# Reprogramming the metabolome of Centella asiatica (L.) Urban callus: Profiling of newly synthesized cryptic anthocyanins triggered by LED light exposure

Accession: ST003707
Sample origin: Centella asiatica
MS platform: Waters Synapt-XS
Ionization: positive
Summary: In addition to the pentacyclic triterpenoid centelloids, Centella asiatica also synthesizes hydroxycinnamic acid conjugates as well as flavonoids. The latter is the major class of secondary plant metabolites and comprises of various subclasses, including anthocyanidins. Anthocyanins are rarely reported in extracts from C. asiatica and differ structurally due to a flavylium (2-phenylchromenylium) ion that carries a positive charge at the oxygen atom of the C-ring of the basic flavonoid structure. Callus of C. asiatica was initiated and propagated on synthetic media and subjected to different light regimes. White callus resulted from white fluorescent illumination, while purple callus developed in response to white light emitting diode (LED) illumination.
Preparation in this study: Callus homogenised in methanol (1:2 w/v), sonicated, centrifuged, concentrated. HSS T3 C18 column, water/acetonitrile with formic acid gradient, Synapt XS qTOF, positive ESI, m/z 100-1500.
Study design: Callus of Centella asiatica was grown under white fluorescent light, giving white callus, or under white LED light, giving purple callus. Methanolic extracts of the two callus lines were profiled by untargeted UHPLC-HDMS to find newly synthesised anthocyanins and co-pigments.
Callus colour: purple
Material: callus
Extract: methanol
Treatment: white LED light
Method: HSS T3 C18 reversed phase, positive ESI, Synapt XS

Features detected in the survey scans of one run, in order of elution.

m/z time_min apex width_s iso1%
337.304 13.59 3.2e2 3 -
471.277 13.60 2.9e2 2 -
174.139 13.62 3.3e2 3 -
225.152 13.62 2.5e2 8 -
277.238 13.63 4.8e2 2 -
330.291 13.63 4.4e2 3 24
449.293 13.63 2.3e2 7 -
242.139 13.64 4.3e2 6 -
354.314 13.65 4.6e2 3 -
199.196 13.65 2.3e2 6 -
199.193 13.66 2.2e2 3 -
359.267 13.66 5.8e2 29 26
229.158 13.66 3.0e2 3 -
297.266 13.67 2.2e2 2 -
280.117 13.67 3.8e2 3 -
337.297 13.68 2.7e2 4 -
225.154 13.68 2.4e2 4 -
224.147 13.69 3.5e2 13 -
242.140 13.69 5.9e2 3 -
174.142 13.70 3.2e2 10 -
229.160 13.70 3.1e2 8 -
170.107 13.70 2.2e2 3 -
297.268 13.71 2.4e2 1 -
288.275 13.74 3.9e2 3 -
225.151 13.74 3.1e2 4 -
170.108 13.75 2.8e2 4 -
283.284 13.75 2.5e2 12 -
337.289 13.75 2.2e2 2 -
158.109 13.76 2.4e2 1 -
230.159 13.76 2.4e2 7 -
335.234 13.76 2.4e2 1 -
337.259 13.76 2.2e2 2 -
342.136 13.76 2.2e2 2 -
342.123 13.77 2.1e2 3 -
295.244 13.79 4.0e2 3 -
280.114 13.79 2.5e2 2 -
403.385 13.79 4.2e2 1 -
227.218 13.80 2.9e2 2 -
224.148 13.80 3.5e2 4 -
171.163 13.81 6.0e2 84 -
